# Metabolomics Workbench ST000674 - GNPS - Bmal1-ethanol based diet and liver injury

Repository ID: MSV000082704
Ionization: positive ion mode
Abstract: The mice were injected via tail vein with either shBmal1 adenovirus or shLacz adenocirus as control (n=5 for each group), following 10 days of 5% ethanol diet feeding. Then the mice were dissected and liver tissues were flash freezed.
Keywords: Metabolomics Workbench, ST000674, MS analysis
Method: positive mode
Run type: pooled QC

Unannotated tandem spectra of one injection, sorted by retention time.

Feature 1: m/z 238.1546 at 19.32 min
- Short, below 10%: 59.051 / 69.072 / 88.109 / 99.013 / 99.979 / 159.040 / 177.917 / 196.070 / 221.127
- Medium, 10-50%: 73.032 / 76.928 / 84.087 / 87.050 / 109.100 / 136.921 / 137.035 / 152.927 / 154.096 / 159.997 / 160.034 / 160.045 / 177.948 / 196.107 / 196.921 / 197.053 / 220.059 / 221.098 / 221.149
- Tall, above 50% of base peak: 98.978 / 196.143 / 238.158

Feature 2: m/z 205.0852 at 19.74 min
- Medium, 10-50%: 103.971 / 104.957 / 113.940 / 118.937 / 127.961 / 145.050 / 160.948 / 186.995
- Tall, above 50% of base peak: 84.996 / 103.009 / 113.951 / 128.957 / 149.018 / 169.966 / 170.969 / 188.000

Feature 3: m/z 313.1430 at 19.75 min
- Short, below 10%: 239.069
- Medium, 10-50%: 205.085 / 313.142
- Tall, above 50% of base peak: 91.056 / 149.023

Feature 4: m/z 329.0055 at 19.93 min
- Short, below 10%: 80.976 / 162.928 / 222.886 / 310.890
- Medium, 10-50%: 174.991 / 176.989 / 246.992 / 251.000
- Tall, above 50% of base peak: 98.986 / 252.993 / 329.003
